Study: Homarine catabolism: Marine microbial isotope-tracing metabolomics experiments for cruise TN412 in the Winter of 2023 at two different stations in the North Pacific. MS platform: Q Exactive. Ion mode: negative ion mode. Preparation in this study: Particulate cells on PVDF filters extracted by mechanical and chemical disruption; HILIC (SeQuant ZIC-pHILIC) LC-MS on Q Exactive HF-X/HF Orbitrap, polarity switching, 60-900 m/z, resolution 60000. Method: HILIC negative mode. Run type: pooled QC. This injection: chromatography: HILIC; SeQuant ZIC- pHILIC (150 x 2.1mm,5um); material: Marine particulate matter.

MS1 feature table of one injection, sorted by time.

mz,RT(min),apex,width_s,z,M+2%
81.045,20.03,8.3e4,8,-,-
65.997,20.03,7.6e4,13,-,-
189.078,20.03,5.0e4,7,-,-
138.066,20.04,6.4e4,5,-,-
99.019,20.04,6.4e4,14,-,-
94.029,20.04,4.4e4,18,-,-
177.078,20.04,4.3e4,7,-,-
80.964,20.12,3.3e5,55,-,-
256.424,20.12,5.7e4,82,-,-
156.000,20.12,5.2e4,17,-,-
135.982,20.12,5.2e4,11,-,-
90.970,20.14,4.9e5,49,-,-
61.027,20.17,6.1e4,30,-,-
221.943,20.18,5.3e4,19,-,-
116.928,20.20,4.1e5,47,-,-
61.017,20.26,1.3e5,18,-,-
61.017,20.29,1.9e5,7,-,-
90.970,20.32,5.0e5,18,-,-
61.004,20.37,4.8e4,16,-,-
310.898,20.43,1.0e5,49,-,-
208.949,20.43,6.0e4,7,-,-
97.040,20.45,1.5e5,4,-,-
214.081,20.45,1.1e5,153,-,-
311.398,20.45,9.2e4,22,-,-
61.036,20.45,6.6e4,49,-,-
300.924,20.45,4.2e4,114,-,-
132.056,20.46,4.5e5,8,-,-
61.996,20.49,4.2e5,57,-,-
61.017,20.51,2.4e5,14,-,-
192.972,20.51,2.0e5,456,-,-
61.017,20.53,1.1e5,26,-,-
129.030,20.60,5.1e4,29,-,-
221.937,20.60,4.8e4,116,-,-
207.088,20.60,4.7e4,15,-,-
76.990,20.62,5.2e5,10,-,-
136.051,20.62,4.3e5,7,-,-
90.970,20.65,5.2e5,12,-,-
61.027,20.68,7.3e4,32,-,-
211.074,20.68,4.6e4,13,-,-
66.009,20.70,4.9e5,13,-,-
61.001,20.70,3.9e5,34,-,-
95.024,20.70,3.5e5,12,-,-
107.024,20.70,3.4e5,23,-,-
124.051,20.70,3.1e5,14,-,-
159.067,20.70,2.7e5,24,-,-
99.019,20.70,2.0e5,22,-,-
186.078,20.70,1.9e5,24,-,-
119.024,20.70,1.8e5,23,-,-
189.078,20.70,1.7e5,13,-,-
69.008,20.70,1.7e5,13,-,-
111.019,20.70,1.7e5,12,-,-
146.035,20.70,1.4e5,14,-,-
96.056,20.70,1.3e5,12,-,-
96.008,20.70,1.2e5,14,-,-
120.019,20.70,1.1e5,12,-,-
179.057,20.70,7.9e4,34,-,-
205.073,20.70,7.7e4,10,-,-
97.003,20.70,7.0e4,17,-,-
154.061,20.70,5.7e4,23,-,-
105.045,20.71,5.0e5,15,-,-
121.051,20.71,4.9e5,25,-,-
120.056,20.71,4.8e5,11,-,-
90.009,20.71,4.0e5,13,-,-
118.040,20.71,3.7e5,25,-,-
110.035,20.71,3.2e5,13,-,-
150.066,20.71,3.1e5,23,-,-
157.051,20.71,3.0e5,25,-,-
171.067,20.71,3.0e5,24,-,-
93.008,20.71,2.5e5,24,-,-
173.046,20.71,1.4e5,28,-,-
161.046,20.71,1.4e5,23,-,-
144.056,20.71,1.3e5,13,-,-
164.046,20.71,1.1e5,13,-,-
216.089,20.71,9.3e4,7,-,-
138.030,20.71,8.6e4,8,-,-
133.059,20.71,7.5e4,18,-,-
203.094,20.71,7.2e4,22,-,-
176.057,20.71,5.8e4,17,-,-
200.057,20.71,5.5e4,19,-,-
94.040,20.71,5.3e4,24,-,-
149.035,20.71,5.2e4,18,-,-
190.062,20.71,5.2e4,28,-,-
176.082,20.71,5.1e4,11,-,-
73.016,20.71,4.5e4,7,-,-
85.040,20.71,4.4e4,10,-,-
145.973,20.71,4.3e4,11,-,-
76.987,20.73,1.7e5,8,-,-
135.055,20.73,1.2e5,14,-,-
169.051,20.73,5.9e4,24,-,-
221.445,20.73,5.0e4,28,-,-
125.035,20.74,2.0e5,14,-,-
174.078,20.74,5.3e4,29,-,-
84.044,20.74,5.0e4,23,-,-
72.992,20.74,4.8e4,14,-,-
146.072,20.76,1.4e5,24,-,-
110.043,20.76,9.2e4,19,-,-
222.437,20.76,4.7e4,11,-,-
135.944,20.77,5.1e5,25,-,-
94.979,20.77,4.4e5,33,-,-
114.019,20.77,1.2e5,14,-,-
143.035,20.77,8.5e4,18,-,-
220.938,20.77,6.9e4,12,-,-
146.054,20.77,5.1e4,18,-,-
93.045,20.77,4.7e4,15,-,-
164.065,20.77,4.4e4,17,-,-
218.068,20.77,4.3e4,25,-,-
190.974,20.79,4.8e5,456,-,-
131.035,20.82,4.7e5,24,-,-
130.040,20.82,4.3e5,6,-,-
173.083,20.82,1.1e5,11,-,-
183.067,20.82,9.3e4,12,-,-
184.062,20.82,9.2e4,17,-,-
156.056,20.82,8.8e4,7,-,-
115.029,20.82,8.7e4,11,-,-
193.073,20.82,7.5e4,27,-,-
210.078,20.82,6.7e4,24,-,-
199.062,20.82,6.6e4,23,-,-
158.072,20.82,5.8e4,17,-,-
219.088,20.82,5.2e4,21,-,-
155.035,20.82,4.6e4,19,-,-
134.035,20.83,4.8e5,25,-,-
163.062,20.83,4.5e5,10,-,-
82.040,20.83,3.8e5,23,-,-
65.997,20.83,3.3e5,9,-,-
108.019,20.83,3.3e5,9,-,-
123.055,20.83,3.0e5,24,-,-
147.067,20.83,2.6e5,24,-,-
121.040,20.83,2.5e5,24,-,-
162.067,20.83,2.4e5,10,-,-
97.040,20.83,2.3e5,23,-,-
111.055,20.83,2.2e5,24,-,-
138.066,20.83,2.1e5,9,-,-
137.035,20.83,1.8e5,23,-,-
172.062,20.83,1.3e5,10,-,-
202.073,20.83,1.3e5,13,-,-
166.062,20.83,1.1e5,28,-,-
201.078,20.83,1.0e5,6,-,-
174.067,20.83,9.5e4,21,-,-
165.078,20.83,8.2e4,6,-,-
191.057,20.83,7.3e4,12,-,-
151.050,20.83,6.9e4,17,-,-
122.071,20.83,5.2e4,26,-,-
165.041,20.83,4.9e4,21,-,-
96.044,20.83,4.6e4,6,-,-
230.105,20.83,4.6e4,21,-,-
121.059,20.83,4.3e4,8,-,-
76.987,20.85,2.0e5,11,-,-
117.020,20.87,1.1e5,13,-,-
158.046,20.87,8.9e4,24,-,-
147.030,20.87,7.4e4,25,-,-
225.089,20.87,5.4e4,22,-,-
135.019,20.87,5.3e4,22,-,-
147.056,20.87,4.5e4,20,-,-
148.062,20.87,4.5e4,7,-,-
61.001,20.88,3.5e5,18,-,-
61.036,20.88,7.7e4,8,-,-
263.912,20.88,4.6e4,40,-,-
61.004,20.90,6.2e4,13,-,-
243.434,20.90,4.7e4,18,-,-
76.990,20.91,4.8e5,16,-,-
81.045,20.91,3.9e5,23,-,-
133.051,20.91,3.4e5,24,-,-
175.062,20.91,2.9e5,23,-,-
116.024,20.91,1.9e5,10,-,-
160.051,20.91,1.9e5,10,-,-
67.029,20.91,1.7e5,9,-,-
94.029,20.91,1.3e5,24,-,-
190.073,20.91,1.2e5,22,-,-
119.060,20.91,9.8e4,10,-,-
76.003,20.91,8.8e4,7,-,-
94.004,20.91,8.0e4,23,-,-
191.093,20.91,6.2e4,26,-,-
196.062,20.91,6.1e4,13,-,-
200.094,20.91,5.8e4,28,-,-
180.077,20.91,5.5e4,25,-,-
203.057,20.91,5.2e4,22,-,-
126.030,20.91,5.0e4,27,-,-
95.060,20.91,4.9e4,28,-,-
119.035,20.91,4.5e4,20,-,-
167.057,20.91,4.5e4,6,-,-
89.013,20.93,1.6e5,6,-,-
133.040,20.93,1.5e5,29,-,-
214.082,20.93,8.6e4,13,-,-
254.425,20.97,4.4e4,7,-,-
61.027,20.99,6.6e4,20,-,-
214.080,21.02,9.8e4,44,-,-
151.039,21.02,5.0e4,23,-,-
347.882,21.02,4.4e4,8,-,-
220.938,21.04,4.9e4,6,-,-
208.449,21.07,4.3e4,11,-,-
256.424,21.07,4.3e4,8,-,-
243.434,21.16,4.7e4,12,-,-
221.445,21.18,4.8e4,38,-,-
101.060,21.19,1.5e5,73,-,-
137.035,21.21,2.4e5,4,-,-
116.034,21.21,6.0e4,23,-,-
90.970,21.22,5.1e5,41,-,-
95.024,21.22,5.0e5,5,-,-
107.024,21.22,5.0e5,7,-,-
76.987,21.22,3.5e5,4,-,-
